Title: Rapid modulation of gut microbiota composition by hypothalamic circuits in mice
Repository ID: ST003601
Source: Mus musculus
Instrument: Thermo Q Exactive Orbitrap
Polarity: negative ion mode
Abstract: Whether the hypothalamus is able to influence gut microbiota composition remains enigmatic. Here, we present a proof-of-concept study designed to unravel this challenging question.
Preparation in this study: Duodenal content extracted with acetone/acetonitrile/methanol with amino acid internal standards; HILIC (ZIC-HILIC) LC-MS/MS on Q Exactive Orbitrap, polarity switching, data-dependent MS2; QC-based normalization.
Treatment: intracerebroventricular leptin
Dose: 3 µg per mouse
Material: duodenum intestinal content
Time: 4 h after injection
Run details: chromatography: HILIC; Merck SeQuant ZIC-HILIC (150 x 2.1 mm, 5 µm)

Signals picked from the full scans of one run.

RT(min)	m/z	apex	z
6.02	166.016	7.5e4	-
6.02	85.030	6.9e4	-
6.02	165.031	6.0e4	-
6.02	140.037	5.9e4	-
6.02	156.006	4.7e4	-
6.02	114.021	4.7e4	-
6.02	159.067	4.3e4	-
6.02	137.037	4.0e4	-
6.02	152.000	4.0e4	-
6.02	159.032	3.9e4	-
6.02	187.942	3.2e4	-
6.02	158.011	2.8e4	-
6.02	141.032	2.6e4	-
6.02	672.470	2.5e4	-
6.02	163.909	2.3e4	-
6.02	133.997	2.1e4	-
6.07	175.026	7.8e5	1
6.07	128.934	6.8e5	-
6.07	80.975	6.6e5	-
6.07	134.866	5.4e5	-
6.07	147.031	5.0e5	-
6.07	498.289	3.3e5	1
6.07	177.041	3.2e5	-
6.07	231.932	3.0e5	-
6.07	129.021	3.0e5	-
6.07	237.025	2.7e5	-
6.07	136.864	2.6e5	-
6.07	99.010	2.6e5	-
6.07	211.002	2.2e5	-
6.07	238.021	1.9e5	-
6.07	236.005	1.8e5	-
6.07	143.000	1.7e5	-
6.07	90.982	1.6e5	-
6.07	111.010	1.3e5	-
6.07	191.020	1.2e5	-
6.07	124.016	9.3e4	-
6.07	212.999	8.5e4	-
6.07	100.005	7.7e4	-
6.07	138.032	7.7e4	-
6.07	118.905	7.1e4	-
6.07	138.021	7.0e4	-
6.07	72.993	6.9e4	-
6.07	189.859	6.3e4	-
6.07	84.010	6.1e4	-
6.07	112.991	5.9e4	-
6.07	338.128	5.5e4	-
6.07	121.031	5.1e4	-
6.07	153.032	5.1e4	-
6.07	126.906	4.7e4	-
6.07	139.016	4.2e4	-
6.07	85.005	3.8e4	-
6.07	467.302	3.8e4	-
6.07	109.042	3.6e4	-
6.07	125.001	3.0e4	-
6.07	122.977	1.8e4	-
6.13	266.063	4.9e5	-
6.13	239.044	3.2e5	-
6.13	528.263	3.0e5	1
6.13	149.047	2.4e5	-
6.13	208.029	2.3e5	-
6.13	254.981	1.7e5	-
6.13	173.058	1.7e5	-
6.13	170.944	1.4e5	-
6.13	190.929	6.6e4	-
6.13	164.048	5.7e4	-
6.13	690.319	4.5e4	-
6.13	94.012	4.3e4	-
6.13	453.285	4.2e4	-
6.13	122.026	4.2e4	-
6.13	138.861	4.2e4	-
6.13	193.036	3.9e4	-
6.13	695.468	3.5e4	-
6.13	325.184	3.3e4	-
6.13	124.042	3.0e4	-
6.13	666.163	2.7e4	-
6.13	232.932	2.6e4	-
6.13	145.063	1.9e4	-
6.18	555.274	8.1e5	1
6.18	706.313	4.7e5	1
6.18	718.360	4.5e5	-
6.18	247.093	4.2e5	-
6.18	417.119	3.6e5	-
6.18	226.057	2.8e5	-
6.18	91.018	4.9e4	-
6.18	300.055	3.6e4	-
6.18	98.908	3.4e4	-
6.18	156.032	2.2e4	-
6.24	199.038	6.2e5	-
6.24	759.289	2.2e5	1
6.24	762.387	2.2e5	-
6.29	514.317	5.3e5	-
6.29	138.972	3.2e4	-
6.29	525.268	3.0e4	-
6.29	194.990	2.6e4	-
6.29	155.047	2.2e4	-
6.29	157.052	2.2e4	-
6.35	514.336	2.8e5	-
6.35	507.273	2.1e5	-
6.35	509.288	1.1e5	-
6.35	90.992	3.7e4	-
6.35	71.795	2.8e4	-
6.40	239.078	2.3e4	-
6.40	164.059	1.9e4	-
6.46	128.574	4.7e5	-
6.46	704.299	3.6e5	-
6.46	774.547	3.5e5	1
6.46	528.299	3.0e5	-
6.46	539.123	2.1e5	-
6.46	216.099	1.5e5	-
6.46	128.825	1.3e5	-
6.46	511.304	1.2e5	-
6.46	91.990	1.1e5	-
6.46	513.977	8.9e4	-
6.46	778.577	7.1e4	-
6.46	140.987	6.1e4	-
6.46	91.016	3.8e4	-
6.51	746.514	4.6e5	1
6.51	750.547	2.8e5	1
6.51	748.531	1.4e5	1
6.51	469.257	1.1e5	-
6.51	168.982	4.4e4	-
6.57	790.542	4.8e5	1
6.57	722.515	3.4e5	1
6.57	885.552	3.2e5	1
6.57	189.005	3.2e5	-
6.57	508.222	1.6e5	-
6.57	788.526	1.4e5	-
6.57	161.010	1.3e5	-
6.57	883.536	4.0e4	-
6.63	762.511	5.2e5	1
6.63	764.527	3.5e5	1
6.63	857.522	2.5e5	1
6.63	179.003	1.5e5	-
6.68	738.509	6.7e5	1
6.68	302.599	1.7e5	-
6.68	91.028	1.5e5	-
6.68	752.561	7.2e4	-
6.74	740.524	4.5e5	-
6.74	139.008	2.9e5	-
6.74	80.966	2.4e5	-
6.74	327.233	3.8e4	-
6.80	714.510	6.0e5	1
6.85	833.520	4.1e5	1
6.85	515.320	4.1e5	-
6.85	271.127	1.2e5	-
6.85	79.957	5.2e4	-
6.85	270.744	3.8e4	-
6.91	514.233	6.5e5	1
6.91	68.996	5.6e5	-
6.91	287.612	4.9e5	-
6.91	128.825	2.7e5	-
6.91	496.271	1.1e5	-
6.91	128.700	1.0e5	-
6.96	706.314	8.3e5	-
6.96	86.000	3.6e5	-
6.96	861.553	2.4e5	1
6.96	90.982	2.0e5	-
6.96	177.041	1.1e5	-
7.02	248.080	1.9e5	-
7.07	86.000	8.4e5	-
7.07	134.866	6.2e5	-
7.07	135.972	5.5e5	-
7.07	457.027	4.9e5	-
7.07	210.984	3.5e5	-
7.07	136.864	2.8e5	-
7.07	124.956	2.0e5	-
7.07	338.972	1.5e5	-
7.07	159.067	8.8e4	-
7.07	433.236	6.5e4	-
7.07	164.048	5.2e4	-
7.07	229.087	3.9e4	-
7.07	127.052	3.5e4	-
7.07	173.003	3.5e4	-
7.12	145.015	8.5e5	-
7.12	208.986	6.8e5	-
7.12	257.078	6.5e5	-
7.12	297.046	6.4e5	-
7.12	342.240	6.4e5	-
7.12	383.047	5.5e5	-
7.12	365.036	5.3e5	-
7.12	71.014	4.6e5	-
7.12	250.003	3.5e5	-
7.12	328.115	3.2e5	-
7.12	409.236	2.8e5	-
7.12	347.026	2.7e5	-
7.12	83.014	2.3e5	-
7.12	276.036	2.1e5	-
7.12	263.040	2.0e5	-
7.12	228.982	2.0e5	-
7.12	292.031	1.7e5	-
7.12	184.994	1.7e5	-
7.12	322.957	1.6e5	-
7.12	437.267	1.6e5	1
7.12	435.199	1.6e5	-
7.12	354.921	1.5e5	-
7.12	723.479	1.5e5	2
7.12	352.924	1.4e5	-
7.12	221.031	1.3e5	-
7.12	96.010	1.2e5	-
7.12	138.032	1.0e5	-
